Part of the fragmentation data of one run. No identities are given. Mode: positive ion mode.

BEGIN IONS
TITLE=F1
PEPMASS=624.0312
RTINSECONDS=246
331.9529 2
393.9706 3
413.9753 3
455.9873 2
475.9890 3
477.9863 6
540.0046 14
558.0157 5
622.0292 100
624.0364 2
END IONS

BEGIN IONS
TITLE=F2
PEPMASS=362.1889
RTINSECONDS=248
84.9348 16
110.0641 25
131.0007 16
133.0955 18
149.0232 17
162.0613 19
164.1151 17
165.0010 19
168.0650 17
183.9670 17
208.0206 18
223.9231 17
251.0744 17
276.9499 17
288.9409 17
321.1274 17
321.2059 17
337.1988 39
340.2295 22
359.2294 26
359.6888 17
362.1863 100
END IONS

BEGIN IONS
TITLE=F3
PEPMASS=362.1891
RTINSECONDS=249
148.0530 25
195.0426 23
199.1019 25
205.0802 29
209.0668 22
225.9529 23
229.0387 23
240.1614 32
240.8929 26
260.9189 27
264.8665 31
271.1120 23
289.3267 25
289.9973 24
301.0789 23
318.9129 23
337.1994 24
338.2074 23
341.2347 23
359.6833 28
360.1774 23
362.1895 100
END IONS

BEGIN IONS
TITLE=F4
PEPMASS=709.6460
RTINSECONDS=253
102.0564 13
129.1017 100
141.0640 12
183.1445 12
184.1068 23
185.0919 13
209.0849 13
213.0851 30
214.0943 13
216.1314 13
217.0812 30
226.1167 19
231.0982 17
240.1300 31
244.1245 20
258.1072 16
359.1454 18
543.2647 15
585.2521 14
601.2839 15
636.2909 13
683.0378 14
END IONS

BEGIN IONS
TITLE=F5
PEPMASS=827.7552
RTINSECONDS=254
102.0544 15
129.0662 13
129.1025 100
130.1035 13
183.1470 13
185.0933 12
187.0699 14
187.1460 15
195.1131 19
209.0852 14
226.1211 19
243.1388 15
244.1296 15
268.1253 14
319.1477 14
374.1779 14
497.2410 14
619.3005 17
657.3651 13
773.6340 16
778.8849 12
822.4230 15
END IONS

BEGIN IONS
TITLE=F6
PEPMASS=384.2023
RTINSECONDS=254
102.0576 9
136.0717 9
145.0191 15
177.1109 12
177.1320 9
209.9859 9
219.0450 10
240.1059 21
253.0842 10
286.1331 11
290.0110 10
295.0522 10
295.1935 17
313.2013 14
329.1625 12
331.2079 16
333.8297 9
358.1139 10
360.2424 19
381.2000 12
381.6935 18
384.2024 100
END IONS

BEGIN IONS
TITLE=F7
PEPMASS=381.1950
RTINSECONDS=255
116.9933 21
145.0096 21
148.0555 22
161.0647 20
196.0793 20
207.0518 29
211.0138 20
215.0836 21
218.1021 19
222.9236 20
227.0972 19
228.1090 20
233.0686 43
240.1116 21
256.9074 20
277.0899 24
303.1184 25
313.2019 40
321.1257 35
344.8758 21
359.1713 22
381.1961 100
END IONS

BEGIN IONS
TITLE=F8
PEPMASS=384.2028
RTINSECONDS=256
120.0807 43
148.9722 37
152.0585 29
163.0232 32
175.1167 28
177.0128 32
196.9875 31
207.0458 36
210.9877 36
212.0210 28
223.8754 28
229.9281 31
233.0683 29
277.1089 28
289.9865 31
295.1921 37
313.2094 45
328.0007 29
331.2108 44
360.2505 39
360.6794 31
384.2030 100
END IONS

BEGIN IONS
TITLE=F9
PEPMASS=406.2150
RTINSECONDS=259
110.0724 8
134.0708 5
165.0956 5
189.0378 5
193.9379 5
206.9312 6
209.0149 5
239.0769 5
253.0239 5
315.2061 5
317.9114 5
319.1961 7
321.1281 9
321.2116 6
335.9820 5
337.1992 5
341.2447 6
353.2118 5
361.9504 6
382.1976 5
404.2053 8
406.2152 100
END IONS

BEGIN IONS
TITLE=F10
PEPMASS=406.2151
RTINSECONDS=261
100.9667 5
120.0766 8
155.0723 5
166.0688 5
191.0662 5
193.9823 5
198.0756 5
218.0919 6
268.1968 5
277.0990 6
283.1246 5
298.1369 5
299.1825 6
299.2272 5
311.9883 5
333.9459 5
337.1781 5
337.2107 7
369.6588 5
403.2666 6
403.7124 8
406.2145 100
END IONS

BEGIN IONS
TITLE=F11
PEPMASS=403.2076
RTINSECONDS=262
101.9610 25
115.9632 32
116.9718 28
144.0819 22
196.0831 23
213.8797 22
218.1004 22
227.1001 22
230.0035 23
233.0678 25
247.9297 40
293.1442 32
303.1163 22
319.1911 33
328.0620 22
344.6503 23
347.0635 24
348.9793 22
371.9617 27
381.1830 28
382.1992 22
403.2063 100
END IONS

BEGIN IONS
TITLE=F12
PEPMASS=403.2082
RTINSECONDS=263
115.9660 36
116.9739 30
117.9597 34
139.0571 25
159.9690 36
165.0011 22
184.9509 22
196.0863 23
198.9898 24
247.9362 37
251.0766 33
254.9190 25
271.1350 22
277.0941 25
289.9427 30
296.9300 30
297.2338 25
313.2080 27
321.1203 33
359.2502 36
381.1999 38
403.2084 100
END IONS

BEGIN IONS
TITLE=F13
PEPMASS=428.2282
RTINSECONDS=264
142.8996 7
144.0748 6
155.1194 7
156.9566 6
211.9979 6
220.9697 7
243.1749 6
245.9824 6
273.0391 7
283.9323 6
284.9762 6
309.1825 6
321.0170 7
322.1055 8
325.8885 6
331.2119 8
341.2191 8
347.1452 6
397.2270 7
425.2200 18
425.7272 6
428.2308 100
END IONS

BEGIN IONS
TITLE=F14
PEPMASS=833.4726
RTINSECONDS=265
129.1015 5
271.1449 4
352.9914 4
440.1848 5
456.9052 5
479.3294 4
480.1620 4
496.2916 4
544.1137 4
547.3400 4
554.0236 4
565.9766 4
571.3110 4
593.9071 4
613.3627 5
624.0307 5
630.2208 5
653.9525 5
697.3868 5
757.1483 5
819.8790 5
833.4694 100
END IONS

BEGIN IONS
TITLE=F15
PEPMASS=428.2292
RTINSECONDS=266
120.0440 4
156.8918 3
164.9960 4
185.0674 4
220.0978 3
238.1701 4
261.1451 4
264.1286 4
274.9301 3
277.9280 3
281.1791 3
285.9918 3
297.8656 3
323.2095 3
328.8629 3
330.8148 3
345.9930 4
371.0222 4
403.6946 3
425.2165 3
425.7248 6
428.2274 100
END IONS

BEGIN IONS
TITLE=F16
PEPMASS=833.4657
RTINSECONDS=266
129.1035 10
152.1494 7
209.0726 7
402.9792 8
436.9881 7
442.3087 7
485.7648 10
491.0296 8
495.3345 7
516.5706 8
522.6406 8
530.4590 8
538.3817 7
561.0774 7
644.3486 7
646.5430 7
652.8740 7
675.3063 9
766.2057 9
771.3376 8
831.4767 8
833.4685 100
END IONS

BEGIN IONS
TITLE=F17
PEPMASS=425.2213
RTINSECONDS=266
136.9157 20
144.0737 19
147.9344 18
166.0894 18
175.0088 19
177.1218 20
207.0545 19
218.0912 21
233.0704 38
250.9293 20
259.1389 22
277.0956 34
295.1959 24
299.0828 30
313.2085 21
315.0756 20
331.2179 29
335.1547 19
389.1133 18
403.2013 32
403.7206 26
425.2219 100
END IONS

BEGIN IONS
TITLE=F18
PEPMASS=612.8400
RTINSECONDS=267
120.0813 67
158.0681 23
165.1013 35
169.0973 28
185.1621 17
195.1122 20
211.0947 17
215.1372 100
235.1194 17
258.1274 18
259.1036 21
272.1059 17
276.1297 25
286.1734 35
299.1672 52
390.1771 20
412.2528 19
438.6829 17
439.2299 19
439.4252 18
512.3317 17
527.3190 19
END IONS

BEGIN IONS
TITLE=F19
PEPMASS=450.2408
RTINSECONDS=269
146.0547 4
156.0752 3
157.0664 3
166.0936 3
177.1139 4
189.0469 3
196.0743 4
233.0721 4
240.1028 3
241.1278 3
285.0233 4
298.6837 3
306.1385 4
337.8965 3
341.2379 7
348.8976 4
359.2440 5
367.1985 4
372.7031 4
447.2392 11
447.7385 6
450.2430 100
END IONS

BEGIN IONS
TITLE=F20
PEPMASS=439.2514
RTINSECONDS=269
116.0674 35
120.0826 39
133.0852 100
135.0960 37
141.0238 44
144.0741 69
177.1117 65
188.1013 40
215.1303 74
218.8654 37
219.9502 39
239.0986 37
240.1522 38
258.1434 38
264.9572 48
269.9435 37
284.0598 38
285.0838 35
287.8594 37
323.2227 42
324.1304 44
375.1932 54
END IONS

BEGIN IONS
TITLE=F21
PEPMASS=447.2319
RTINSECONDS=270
133.0841 28
138.9938 16
146.0908 18
152.0561 18
158.9928 17
161.0682 32
177.1109 19
189.0369 28
196.0811 16
213.1034 17
218.0956 31
227.1099 18
251.0813 19
277.0890 22
284.1372 37
303.1338 20
316.1469 16
321.1299 21
325.0591 18
425.2224 29
425.7204 32
447.2322 100
END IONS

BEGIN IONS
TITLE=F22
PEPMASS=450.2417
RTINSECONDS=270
133.0837 6
161.0599 6
177.1082 4
219.9886 4
255.8527 4
266.1768 4
277.0971 4
321.1170 6
323.2136 4
341.2337 4
359.6862 4
360.2035 4
382.9040 4
386.0142 4
410.1745 5
425.2197 6
438.7164 4
447.2279 5
447.7289 7
447.7367 4
448.2339 7
450.2410 100
END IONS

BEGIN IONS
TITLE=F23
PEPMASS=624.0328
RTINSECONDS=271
393.9682 3
415.9721 2
455.9857 2
475.9901 4
477.9873 4
540.0052 13
558.0137 4
622.0291 100
624.0331 2
END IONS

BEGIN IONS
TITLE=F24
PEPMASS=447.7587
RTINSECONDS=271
98.9769 44
133.0854 100
144.0737 42
149.0088 43
150.0967 43
196.0851 44
207.0591 45
218.0935 46
233.0722 89
247.1200 44
266.9859 57
277.0931 54
284.1392 47
284.9730 51
306.8773 44
314.1719 52
328.6754 44
340.4146 44
361.1825 45
361.9394 45
425.1704 48
425.2154 45
END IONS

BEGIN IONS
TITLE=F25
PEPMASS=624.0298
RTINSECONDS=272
393.9710 3
413.9775 2
455.9884 3
475.9931 3
477.9869 5
540.0053 11
541.0071 2
558.0176 4
622.0291 100
624.0325 2
END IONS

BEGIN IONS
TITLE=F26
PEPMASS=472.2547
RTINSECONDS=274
111.0455 2
135.0961 2
145.0269 2
170.0966 2
188.0957 2
207.0543 2
218.0946 2
221.1206 2
233.0672 3
244.1236 2
257.9548 2
272.9603 2
276.0070 2
277.1102 2
298.9676 2
374.9581 2
431.1375 2
435.2093 2
469.2529 6
469.7458 6
470.2421 4
472.2556 100
END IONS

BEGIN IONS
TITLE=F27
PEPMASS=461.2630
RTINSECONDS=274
129.1010 13
131.0714 16
133.0851 100
144.0690 32
144.0830 14
166.0843 14
177.1107 33
183.1070 13
188.0986 15
189.0497 12
265.1776 16
267.1420 13
315.9642 13
331.1826 13
337.2018 18
338.9583 13
347.1607 16
361.1900 13
391.2854 14
399.9286 12
424.9898 14
428.2414 12
END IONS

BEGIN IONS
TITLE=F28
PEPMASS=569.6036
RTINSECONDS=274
110.0701 51
136.0774 44
174.0954 15
183.1130 17
193.0944 16
195.0867 25
197.0980 18
207.1190 16
217.1350 15
225.0951 22
229.1207 18
233.1261 18
235.1203 30
237.1221 100
257.1365 21
265.1167 20
282.1451 19
283.1415 27
382.1795 22
382.2048 19
432.2096 15
540.7487 17
END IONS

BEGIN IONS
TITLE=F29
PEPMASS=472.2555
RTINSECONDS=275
129.1065 3
144.0843 3
161.0548 3
166.0975 3
185.0891 3
190.0059 2
227.1032 4
253.0051 2
257.9868 3
289.1203 3
295.1207 3
298.8729 3
316.7133 3
372.1770 3
419.2203 3
420.8968 2
429.2221 2
447.2350 5
469.2448 6
469.7464 8
470.2406 5
472.2557 100
END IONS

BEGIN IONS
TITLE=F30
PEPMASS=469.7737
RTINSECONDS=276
111.0393 95
137.0299 50
147.1174 50
167.0218 57
174.0728 54
183.0074 52
208.1068 62
233.0678 100
239.0893 63
240.1086 59
246.0480 62
284.1330 67
293.1375 53
297.1756 50
300.9727 62
323.2245 52
339.1928 57
367.9006 55
380.9631 59
387.1724 54
403.3188 60
435.2342 53
END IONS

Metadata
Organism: Homo sapiens
Acquired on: maXis
Sample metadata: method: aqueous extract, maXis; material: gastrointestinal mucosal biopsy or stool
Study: Human dataset
MassIVE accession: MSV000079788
